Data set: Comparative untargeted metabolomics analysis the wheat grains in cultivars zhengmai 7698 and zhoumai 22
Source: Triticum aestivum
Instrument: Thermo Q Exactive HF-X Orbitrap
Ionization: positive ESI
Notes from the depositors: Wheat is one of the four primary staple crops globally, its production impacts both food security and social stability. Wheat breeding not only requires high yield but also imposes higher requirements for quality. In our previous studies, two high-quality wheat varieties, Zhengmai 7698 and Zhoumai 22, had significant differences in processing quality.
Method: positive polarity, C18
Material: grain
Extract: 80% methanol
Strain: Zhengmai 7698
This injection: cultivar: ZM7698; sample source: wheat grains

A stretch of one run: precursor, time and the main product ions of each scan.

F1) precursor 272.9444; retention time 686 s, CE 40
90.977 (100), 204.957 (22)

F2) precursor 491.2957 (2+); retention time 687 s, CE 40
81.071 (6), 85.029 (6), 97.029 (5), 98.976 (9), 110.976 (6), 158.997 (7), 170.997 (8), 300.958 (5), 319.195 (22), 321.210 (5), 337.205 (16), 339.221 (7), 350.167 (33), 350.669 (8), 351.175 (24), 351.676 (7), 355.258 (6), 491.295 (100)

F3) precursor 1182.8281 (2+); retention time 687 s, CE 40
163.016 (12), 182.991 (7), 221.664 (9), 300.924 (11), 300.985 (17), 478.330 (9), 502.329 (23), 597.488 (19), 721.477 (34), 722.477 (12), 780.551 (100), 781.553 (42), 782.560 (7), 826.537 (12), 1584.106 (64), 1585.103 (69), 1586.114 (24), 1587.113 (7)

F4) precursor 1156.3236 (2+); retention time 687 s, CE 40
162.947 (8), 163.015 (18), 180.957 (10), 184.073 (15), 198.089 (7), 198.967 (9), 216.910 (14), 319.194 (11), 337.204 (7), 478.329 (24), 502.329 (30), 503.332 (7), 649.424 (6), 777.543 (43), 778.045 (36), 778.544 (18), 1028.709 (9), 1156.329 (100)

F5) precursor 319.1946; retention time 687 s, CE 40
56.966 (23), 71.953 (5), 90.977 (22), 97.968 (3), 99.044 (2), 105.002 (2), 110.976 (8), 128.986 (6), 159.066 (4), 171.033 (2), 200.092 (7), 204.957 (10), 218.868 (2), 220.886 (2), 239.096 (2), 260.113 (13), 300.981 (4), 319.194 (100)

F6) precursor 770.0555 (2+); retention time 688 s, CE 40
125.000 (27), 163.016 (22), 182.991 (6), 184.073 (46), 300.972 (9), 443.256 (6), 478.329 (39), 479.332 (9), 502.329 (100), 503.332 (24), 575.505 (7), 629.548 (16), 770.049 (8), 780.537 (13), 781.544 (7), 1036.779 (16), 1037.780 (10), 1060.779 (6)

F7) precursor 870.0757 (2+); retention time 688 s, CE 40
125.000 (22), 158.997 (9), 170.996 (9), 184.074 (100), 293.054 (9), 300.983 (10), 319.194 (19), 321.211 (11), 337.204 (16), 339.221 (13), 502.330 (13), 575.504 (8), 719.355 (8), 758.570 (10), 870.072 (38), 1076.763 (10), 1078.781 (9), 1079.774 (8)

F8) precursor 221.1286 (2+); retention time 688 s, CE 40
58.066 (13), 90.977 (100), 96.081 (4), 138.091 (6), 221.130 (62)

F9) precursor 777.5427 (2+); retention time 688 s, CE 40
125.000 (23), 136.931 (20), 154.942 (13), 163.016 (27), 180.957 (15), 184.074 (20), 319.195 (19), 337.204 (12), 455.187 (13), 473.198 (35), 478.330 (40), 502.330 (49), 575.504 (14), 649.423 (24), 649.924 (16), 719.463 (14), 777.546 (100), 1052.756 (16)

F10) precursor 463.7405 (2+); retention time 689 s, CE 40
67.055 (23), 81.070 (26), 86.097 (76), 95.086 (28), 163.015 (26), 213.440 (31), 309.624 (23), 310.915 (54), 328.926 (22), 369.988 (29), 425.152 (73), 433.308 (31), 440.740 (30), 443.163 (72), 463.741 (100), 502.329 (90), 503.332 (25), 575.503 (30)

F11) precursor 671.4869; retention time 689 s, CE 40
67.055 (2), 81.070 (2), 86.097 (2), 95.085 (2), 184.074 (3), 203.148 (2), 227.997 (2), 300.941 (4), 300.983 (5), 320.332 (2), 333.201 (2), 335.164 (2), 335.219 (3), 339.338 (2), 451.867 (2), 671.485 (100)

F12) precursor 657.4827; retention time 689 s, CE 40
300.972 (100), 319.194 (81), 337.206 (53), 429.140 (40), 607.545 (31)

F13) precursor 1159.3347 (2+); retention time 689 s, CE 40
206.962 (5), 300.946 (20), 300.988 (11), 575.499 (7), 597.484 (13), 709.843 (11), 721.479 (23), 722.488 (7), 780.398 (7), 780.552 (100), 781.553 (49), 782.554 (7), 945.025 (5), 1159.336 (18), 1538.108 (16), 1539.107 (19), 1540.106 (7), 1982.814 (5)

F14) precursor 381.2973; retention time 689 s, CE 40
56.966 (21), 71.952 (5), 81.070 (4), 84.960 (5), 95.086 (4), 110.975 (4), 147.117 (3), 214.056 (12), 214.082 (7), 232.929 (3), 300.946 (4), 349.242 (99), 350.245 (13), 367.252 (100), 368.255 (11)

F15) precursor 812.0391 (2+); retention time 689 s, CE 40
125.000 (17), 146.982 (9), 184.074 (100), 185.077 (8), 300.944 (6), 300.987 (5), 628.462 (3), 629.474 (19), 721.473 (5), 752.454 (3), 753.471 (21), 780.553 (13), 781.554 (7), 842.520 (16), 843.529 (9)

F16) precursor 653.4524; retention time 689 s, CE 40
109.995 (19), 119.086 (29), 300.948 (36), 300.986 (19), 301.005 (17), 317.179 (100), 319.195 (48), 337.205 (47), 412.982 (22)

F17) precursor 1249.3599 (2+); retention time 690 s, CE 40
180.957 (12), 184.074 (14), 214.491 (41), 319.195 (9), 337.204 (7), 478.330 (26), 502.330 (40), 503.331 (8), 575.503 (8), 587.546 (7), 649.417 (16), 649.920 (11), 777.542 (100), 778.044 (94), 778.550 (29), 796.516 (6), 1052.752 (12), 1076.754 (8)

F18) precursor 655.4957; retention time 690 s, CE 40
67.984 (2), 75.052 (1), 76.946 (1), 93.052 (2), 137.113 (2), 215.212 (2), 300.915 (2), 300.973 (6), 317.209 (2), 319.195 (7), 337.205 (4), 375.250 (3), 655.491 (100)

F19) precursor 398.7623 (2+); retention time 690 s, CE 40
56.966 (11), 71.074 (6), 86.097 (37), 110.976 (3), 125.000 (13), 163.016 (14), 184.074 (5), 295.194 (4), 313.205 (8), 319.194 (100), 320.198 (16), 337.205 (55), 338.208 (9), 351.220 (4), 419.256 (4), 478.329 (69), 479.333 (15), 502.329 (4)

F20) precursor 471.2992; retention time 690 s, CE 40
56.966 (17), 86.097 (4), 90.977 (5), 112.991 (4), 131.002 (3), 288.922 (3), 351.257 (41), 369.268 (100), 370.271 (8), 383.284 (8), 387.278 (17), 425.294 (17), 427.185 (6), 471.299 (24)

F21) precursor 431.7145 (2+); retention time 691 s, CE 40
84.960 (10), 136.931 (13), 154.942 (13), 210.968 (7), 306.279 (7), 319.194 (18), 337.204 (11), 350.236 (10), 362.236 (12), 408.712 (100), 409.213 (45), 409.715 (8), 417.717 (7), 422.709 (11), 424.192 (13), 431.714 (38), 442.203 (8), 473.198 (11)

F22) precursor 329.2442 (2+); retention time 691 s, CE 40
56.966 (46), 67.055 (38), 69.071 (36), 81.071 (43), 84.960 (23), 95.086 (35), 131.002 (36), 149.012 (48), 197.120 (87), 198.127 (24), 213.628 (52), 232.928 (24), 319.195 (97), 320.199 (26), 321.211 (35), 329.241 (100), 337.206 (63), 339.221 (48)

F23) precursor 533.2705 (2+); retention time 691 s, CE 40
90.977 (10), 98.976 (11), 213.588 (6), 297.120 (14), 298.127 (16), 319.195 (16), 321.210 (9), 337.206 (10), 339.220 (12), 350.893 (10), 369.142 (7), 370.149 (10), 378.147 (10), 379.153 (13), 510.269 (100), 510.771 (51), 511.270 (6), 519.348 (7)

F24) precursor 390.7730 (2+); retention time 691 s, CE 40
57.071 (7), 71.074 (7), 86.097 (43), 95.086 (5), 104.107 (5), 125.000 (15), 149.024 (7), 163.016 (15), 214.672 (9), 303.217 (38), 304.220 (11), 321.228 (100), 322.230 (24), 323.226 (6), 335.244 (9), 339.238 (15), 478.329 (83), 479.332 (17)

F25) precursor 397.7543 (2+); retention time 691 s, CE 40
56.966 (10), 71.074 (6), 86.097 (37), 125.000 (13), 163.016 (14), 184.074 (5), 313.205 (8), 319.194 (100), 337.205 (53), 351.221 (7), 419.256 (4), 476.314 (3), 478.329 (65), 502.330 (5)

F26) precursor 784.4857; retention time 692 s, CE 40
60.082 (4), 86.097 (24), 124.938 (8), 125.000 (17), 184.074 (100), 185.077 (3), 461.204 (19)

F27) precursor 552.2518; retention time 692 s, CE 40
84.960 (31), 158.928 (58), 176.938 (16), 186.923 (22), 204.933 (17), 214.918 (27), 216.049 (4), 222.944 (4), 232.928 (100), 246.944 (9), 250.939 (43), 264.954 (4), 394.299 (7), 506.248 (7), 524.257 (44), 525.259 (3), 552.252 (9)

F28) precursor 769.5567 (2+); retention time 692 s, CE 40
125.000 (25), 136.931 (15), 154.942 (11), 163.016 (15), 184.074 (100), 185.077 (7), 300.967 (17), 306.280 (12), 473.199 (20), 478.329 (21), 502.329 (57), 503.334 (12), 600.507 (14), 759.576 (9), 778.467 (17), 779.474 (21), 1036.780 (10), 1037.791 (8)

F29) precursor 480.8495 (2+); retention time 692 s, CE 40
86.097 (79), 87.100 (22), 90.977 (64), 125.000 (22), 163.016 (27), 188.919 (24), 206.929 (26), 213.931 (19), 214.918 (19), 220.934 (22), 232.929 (28), 282.905 (62), 300.916 (17), 350.893 (100), 412.864 (38), 449.152 (21), 449.340 (26), 462.468 (37)

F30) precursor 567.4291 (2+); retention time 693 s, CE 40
86.097 (31), 125.000 (12), 163.016 (13), 184.073 (5), 313.205 (9), 319.194 (100), 320.198 (12), 337.205 (71), 338.209 (10), 351.220 (6), 398.762 (28), 399.264 (8), 419.256 (8), 478.329 (93), 479.332 (15), 502.331 (5)

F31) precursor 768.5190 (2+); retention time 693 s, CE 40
125.000 (15), 136.931 (11), 154.942 (11), 170.057 (5), 172.953 (4), 184.073 (100), 210.968 (7), 306.279 (12), 319.196 (6), 337.204 (6), 455.187 (8), 473.197 (27), 502.328 (7), 599.503 (21), 758.568 (13), 759.573 (5), 778.468 (35), 779.472 (14)

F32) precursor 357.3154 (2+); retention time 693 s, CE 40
56.966 (5), 90.977 (2), 148.599 (4), 188.648 (60), 189.150 (12), 197.654 (50), 198.155 (11), 204.661 (10), 205.163 (2), 206.659 (15), 207.160 (3), 209.162 (3), 213.666 (2), 215.406 (3), 357.315 (100), 377.828 (2)

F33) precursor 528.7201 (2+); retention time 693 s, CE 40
81.071 (13), 84.960 (28), 86.097 (35), 95.086 (13), 158.928 (44), 186.923 (22), 204.933 (16), 214.918 (35), 232.928 (100), 250.939 (46), 310.916 (23), 443.163 (12), 481.936 (66), 502.331 (16), 528.720 (39), 575.504 (47), 576.509 (14), 842.523 (27)

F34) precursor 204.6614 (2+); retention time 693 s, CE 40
56.966 (11), 58.066 (70), 84.960 (36), 130.933 (29), 135.117 (8), 158.928 (56), 158.997 (10), 176.939 (38), 177.008 (11), 188.648 (100), 189.150 (20), 190.954 (17), 194.949 (10), 197.654 (100), 198.155 (21), 204.661 (28), 206.659 (37), 208.964 (9)

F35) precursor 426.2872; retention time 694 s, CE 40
60.959 (6), 69.071 (3), 81.071 (3), 83.086 (5), 88.953 (38), 100.977 (4), 113.985 (3), 213.981 (12), 232.928 (3), 376.248 (3), 378.265 (12), 380.281 (30), 394.252 (4), 396.276 (17), 398.292 (95), 399.295 (8), 412.308 (3), 426.287 (100)

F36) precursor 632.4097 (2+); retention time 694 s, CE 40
125.000 (7), 163.015 (9), 295.194 (12), 300.946 (7), 310.916 (18), 313.205 (39), 328.926 (9), 331.216 (13), 369.991 (8), 394.295 (8), 425.153 (23), 440.737 (11), 443.162 (30), 463.741 (100), 464.242 (30), 502.329 (28), 575.503 (7), 586.538 (8)

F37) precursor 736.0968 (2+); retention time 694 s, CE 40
125.000 (16), 136.931 (6), 154.942 (5), 184.074 (100), 185.077 (16), 210.967 (5), 213.587 (5), 213.613 (14), 300.975 (4), 319.195 (21), 337.205 (17), 398.762 (10), 399.264 (4), 455.188 (10), 473.197 (24), 474.202 (5), 478.329 (20), 479.332 (4)

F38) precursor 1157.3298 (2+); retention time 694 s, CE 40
162.947 (5), 163.016 (12), 180.957 (9), 184.074 (10), 198.968 (5), 214.720 (7), 319.193 (7), 337.204 (5), 478.329 (13), 479.332 (5), 502.329 (16), 503.333 (7), 777.541 (15), 778.044 (25), 778.548 (17), 779.048 (7), 1028.706 (5), 1157.326 (100)

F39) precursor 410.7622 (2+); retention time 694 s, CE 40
81.071 (19), 86.097 (42), 95.086 (18), 97.065 (13), 109.065 (15), 125.000 (14), 151.075 (58), 163.015 (16), 213.992 (20), 319.195 (100), 320.198 (18), 337.205 (73), 338.209 (13), 387.191 (36), 387.693 (17), 396.304 (35), 502.330 (66), 503.333 (19)

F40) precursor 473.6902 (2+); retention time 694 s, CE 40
84.960 (15), 154.942 (5), 214.917 (6), 220.883 (7), 232.928 (13), 238.894 (15), 250.939 (5), 256.904 (12), 319.194 (8), 332.228 (6), 337.205 (5), 348.221 (7), 350.236 (19), 362.236 (50), 363.239 (8), 473.690 (100), 585.145 (57), 586.149 (12)

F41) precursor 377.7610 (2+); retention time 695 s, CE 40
56.966 (7), 57.071 (2), 84.960 (3), 85.029 (3), 97.029 (5), 98.976 (9), 140.023 (3), 158.928 (3), 158.997 (6), 214.284 (3), 232.929 (6), 233.932 (4), 241.643 (3), 283.195 (7), 336.221 (4), 354.232 (5), 377.761 (100), 395.303 (14)

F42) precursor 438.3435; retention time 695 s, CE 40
72.938 (7), 89.964 (7), 215.076 (9), 360.311 (7), 374.292 (6), 376.306 (23), 378.322 (66), 379.324 (6), 394.318 (6), 396.332 (52), 397.334 (6), 406.316 (100), 407.319 (11), 408.255 (6), 410.272 (48), 410.347 (6), 424.328 (38), 438.343 (14)

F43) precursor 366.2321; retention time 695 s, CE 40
56.966 (7), 84.960 (47), 102.971 (3), 128.002 (3), 158.928 (8), 186.924 (3), 204.933 (3), 214.918 (3), 232.928 (11), 250.939 (6), 300.952 (5), 318.211 (8), 320.227 (20), 321.230 (4), 336.221 (16), 338.237 (89), 339.240 (10), 366.232 (100)

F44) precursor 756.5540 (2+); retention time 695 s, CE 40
125.000 (15), 184.073 (100), 283.195 (3), 336.221 (4), 354.232 (6), 756.549 (29)

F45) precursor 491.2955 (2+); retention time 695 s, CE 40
95.086 (6), 98.976 (11), 110.976 (7), 158.997 (7), 170.997 (9), 186.923 (6), 213.768 (7), 214.918 (11), 232.928 (14), 319.195 (24), 321.209 (6), 337.205 (14), 350.167 (33), 350.669 (9), 351.175 (23), 351.676 (6), 362.886 (6), 491.295 (100)

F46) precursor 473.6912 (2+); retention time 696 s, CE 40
84.960 (17), 136.931 (6), 158.928 (7), 213.383 (8), 214.918 (7), 220.884 (9), 232.928 (14), 238.894 (16), 256.905 (12), 319.194 (7), 332.226 (7), 348.221 (8), 350.237 (19), 362.237 (56), 363.240 (10), 473.690 (100), 585.145 (62), 586.148 (13)

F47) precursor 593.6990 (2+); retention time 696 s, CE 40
84.960 (9), 86.097 (17), 158.928 (19), 186.923 (12), 214.918 (26), 232.928 (53), 250.939 (20), 309.326 (25), 310.310 (100), 310.916 (9), 327.337 (14), 362.886 (10), 478.329 (8), 502.329 (8), 575.504 (22), 593.700 (26), 611.894 (37), 972.474 (7)

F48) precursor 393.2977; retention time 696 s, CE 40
56.965 (4), 84.960 (8), 97.029 (2), 98.976 (4), 158.928 (10), 158.997 (2), 176.938 (3), 186.923 (4), 204.933 (4), 214.918 (6), 232.928 (21), 250.939 (9), 283.194 (3), 346.908 (2), 366.269 (3), 377.761 (50), 378.263 (11), 393.298 (100)

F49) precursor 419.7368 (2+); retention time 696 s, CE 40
71.086 (5), 86.097 (7), 98.976 (18), 110.976 (11), 125.000 (11), 128.986 (7), 163.016 (15), 214.522 (14), 226.603 (14), 232.603 (5), 235.609 (10), 283.195 (8), 295.194 (6), 396.734 (100), 397.236 (35), 397.738 (5), 405.740 (11), 419.738 (21)

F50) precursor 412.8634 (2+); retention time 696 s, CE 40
84.960 (21), 86.097 (29), 95.086 (20), 109.065 (20), 158.928 (20), 186.923 (18), 213.570 (44), 214.918 (23), 232.928 (63), 236.921 (40), 250.939 (24), 254.932 (18), 282.905 (100), 300.916 (23), 301.140 (35), 319.195 (19), 366.880 (33), 398.294 (25)

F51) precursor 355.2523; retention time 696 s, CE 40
56.966 (20), 60.958 (4), 71.952 (4), 73.047 (16), 84.960 (7), 91.058 (17), 218.111 (4), 268.979 (6), 285.010 (11), 323.187 (15), 323.226 (26), 341.201 (9), 341.237 (100), 342.241 (11)

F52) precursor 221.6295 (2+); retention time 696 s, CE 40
58.066 (54), 84.960 (47), 90.977 (100), 96.081 (16), 114.918 (13), 132.929 (54), 138.091 (24), 160.924 (62), 162.128 (10), 178.934 (40), 188.918 (33), 189.150 (33), 196.945 (10), 198.155 (33), 206.929 (82), 207.161 (10), 224.940 (54), 300.978 (9)

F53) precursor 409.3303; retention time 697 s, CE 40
84.960 (34), 158.928 (61), 176.939 (13), 186.923 (26), 204.934 (15), 214.918 (47), 232.928 (100), 246.944 (7), 250.939 (33), 317.179 (12), 319.195 (8), 344.876 (11), 362.886 (41), 377.292 (9), 380.897 (21), 387.191 (7), 395.303 (25), 409.329 (22)

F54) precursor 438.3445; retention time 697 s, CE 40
56.966 (10), 72.938 (7), 89.964 (9), 128.964 (7), 158.928 (6), 232.930 (6), 300.974 (7), 376.305 (15), 378.322 (49), 396.333 (36), 398.734 (10), 406.313 (100), 407.318 (11), 408.256 (7), 410.273 (46), 411.278 (7), 424.327 (35), 438.339 (12)

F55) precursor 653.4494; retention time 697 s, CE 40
56.965 (44), 67.055 (48), 84.960 (30), 137.829 (27), 158.929 (30), 184.151 (24), 186.922 (25), 214.918 (33), 232.929 (53), 250.937 (41), 300.955 (71), 301.013 (28), 317.177 (100), 319.194 (72), 337.204 (53), 375.249 (51), 410.341 (24), 640.709 (27)

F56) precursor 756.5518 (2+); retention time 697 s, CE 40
125.000 (15), 184.073 (100), 283.194 (6), 336.221 (7), 354.231 (10), 396.242 (4), 502.329 (5), 756.546 (34)

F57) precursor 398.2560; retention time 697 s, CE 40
56.965 (15), 57.070 (3), 71.074 (8), 71.952 (3), 86.097 (41), 98.985 (4), 110.976 (5), 125.000 (15), 163.016 (15), 184.074 (6), 295.195 (3), 313.205 (8), 319.194 (100), 320.198 (10), 337.205 (58), 338.208 (5), 351.220 (4)

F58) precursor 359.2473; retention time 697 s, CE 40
56.966 (16), 84.960 (7), 158.928 (4), 232.929 (3), 246.944 (3), 295.195 (20), 300.959 (5), 313.205 (100), 314.209 (9), 327.221 (9), 331.215 (31), 344.978 (3), 345.234 (6)

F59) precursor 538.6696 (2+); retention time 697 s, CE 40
84.960 (12), 158.928 (28), 186.923 (23), 204.934 (16), 214.918 (32), 220.884 (10), 232.928 (66), 238.894 (16), 250.939 (25), 256.905 (15), 362.237 (12), 474.834 (27), 492.195 (100), 492.845 (20), 493.198 (18), 524.257 (32), 585.145 (97), 586.148 (18)

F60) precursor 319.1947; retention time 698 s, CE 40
56.965 (20), 71.953 (5), 84.960 (4), 97.968 (3), 110.976 (7), 128.986 (4), 132.929 (3), 143.002 (2), 160.923 (4), 171.033 (2), 178.934 (2), 188.919 (3), 206.929 (7), 224.939 (5), 239.096 (2), 260.113 (2), 300.967 (2), 319.194 (100)

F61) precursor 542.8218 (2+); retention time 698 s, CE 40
84.960 (72), 158.928 (17), 186.922 (15), 214.552 (11), 214.917 (32), 232.928 (59), 250.939 (22), 282.905 (17), 362.887 (12), 380.895 (8), 412.863 (9), 474.833 (30), 492.843 (24), 501.326 (13), 511.309 (39), 512.694 (14), 529.319 (100), 547.329 (16)

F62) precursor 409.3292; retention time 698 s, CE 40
84.960 (33), 86.097 (8), 158.928 (57), 176.939 (10), 186.923 (26), 204.934 (13), 214.918 (46), 232.928 (100), 246.944 (7), 250.939 (34), 317.179 (19), 319.194 (8), 344.876 (10), 362.886 (43), 380.897 (23), 387.191 (10), 395.303 (16), 409.329 (12)

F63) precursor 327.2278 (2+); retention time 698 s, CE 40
56.965 (16), 67.053 (5), 81.074 (4), 131.005 (5), 149.016 (7), 158.932 (4), 196.116 (8), 197.123 (6), 232.928 (10), 250.939 (4), 295.195 (23), 313.205 (100), 314.208 (8), 317.179 (23), 319.195 (14), 327.224 (23), 331.216 (32), 337.205 (9)

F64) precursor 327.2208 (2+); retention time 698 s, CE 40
56.963 (6), 56.967 (12), 67.057 (6), 81.072 (7), 95.088 (6), 131.004 (5), 149.012 (7), 196.112 (12), 197.119 (8), 232.928 (10), 295.194 (24), 313.205 (100), 314.208 (10), 317.179 (25), 319.194 (14), 327.224 (25), 331.215 (29), 337.204 (9)

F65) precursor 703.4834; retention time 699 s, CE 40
56.966 (23), 84.960 (6), 98.975 (6), 110.976 (6), 184.074 (9), 214.919 (7), 232.929 (9), 300.960 (11), 319.154 (7), 319.194 (100), 320.197 (6), 321.210 (32), 337.205 (74), 339.221 (38), 351.218 (7), 375.220 (17), 393.231 (8), 657.474 (15)

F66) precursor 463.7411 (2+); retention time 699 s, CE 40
81.071 (17), 86.097 (61), 125.000 (21), 163.016 (21), 236.915 (20), 292.905 (21), 309.624 (21), 310.915 (44), 313.205 (17), 351.978 (17), 369.989 (26), 425.152 (68), 440.738 (29), 443.163 (71), 463.741 (100), 502.329 (71), 503.333 (16), 575.504 (23)

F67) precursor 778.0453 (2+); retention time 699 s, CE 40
125.000 (15), 136.931 (51), 154.942 (30), 162.947 (9), 163.016 (11), 180.957 (12), 184.074 (40), 192.958 (18), 210.968 (26), 319.194 (33), 337.205 (19), 455.187 (37), 473.198 (100), 478.329 (25), 502.330 (24), 575.504 (9), 650.428 (11), 778.046 (21)

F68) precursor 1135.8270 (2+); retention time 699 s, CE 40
162.947 (7), 163.016 (15), 180.957 (14), 181.027 (9), 184.073 (10), 300.952 (33), 478.327 (23), 502.328 (23), 503.331 (8), 504.343 (8), 650.429 (10), 709.788 (9), 777.544 (29), 778.045 (81), 778.553 (100), 779.055 (54), 975.105 (8), 1052.754 (12)

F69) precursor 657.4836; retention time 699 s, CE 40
56.966 (40), 86.097 (16), 158.928 (38), 186.922 (16), 204.932 (16), 214.918 (35), 220.054 (52), 220.076 (25), 232.929 (51), 300.954 (29), 300.988 (16), 319.195 (100), 321.213 (32), 337.206 (66), 339.220 (52), 375.220 (35), 393.236 (16)

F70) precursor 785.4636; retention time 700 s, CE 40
86.097 (30), 125.000 (19), 136.931 (56), 146.982 (6), 154.942 (54), 172.952 (27), 184.074 (100), 185.077 (14), 192.958 (13), 210.968 (33), 214.249 (20), 228.979 (22), 319.195 (24), 337.205 (17), 449.200 (15), 455.187 (27), 473.198 (62), 785.453 (30)

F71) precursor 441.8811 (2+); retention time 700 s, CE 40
84.960 (24), 158.928 (35), 176.939 (10), 186.923 (25), 204.934 (14), 213.911 (17), 214.918 (45), 232.928 (100), 246.945 (8), 250.939 (43), 344.876 (6), 362.887 (28), 380.897 (16), 396.734 (6), 409.297 (4), 427.187 (6), 474.834 (15), 492.844 (11)

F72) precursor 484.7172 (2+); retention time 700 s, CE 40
84.960 (29), 158.928 (27), 213.869 (15), 213.908 (30), 214.918 (15), 232.929 (33), 319.195 (22), 337.205 (18), 341.236 (22), 351.184 (16), 357.157 (22), 447.715 (36), 448.217 (18), 452.356 (29), 453.183 (70), 461.710 (17), 470.720 (31), 471.193 (100)

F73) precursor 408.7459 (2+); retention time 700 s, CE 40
84.960 (23), 86.097 (9), 158.928 (41), 176.939 (8), 186.923 (32), 204.934 (12), 214.918 (62), 232.928 (100), 246.944 (6), 250.939 (30), 317.179 (31), 344.876 (16), 362.886 (59), 376.291 (7), 380.897 (30), 394.299 (20), 395.304 (5), 500.313 (13)

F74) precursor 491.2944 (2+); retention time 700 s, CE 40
84.960 (19), 158.928 (35), 186.923 (32), 204.933 (17), 213.788 (14), 214.918 (51), 232.928 (100), 250.939 (36), 319.195 (15), 337.204 (10), 350.167 (16), 351.175 (14), 362.886 (42), 380.897 (25), 458.856 (14), 468.217 (25), 468.724 (10), 491.294 (46)
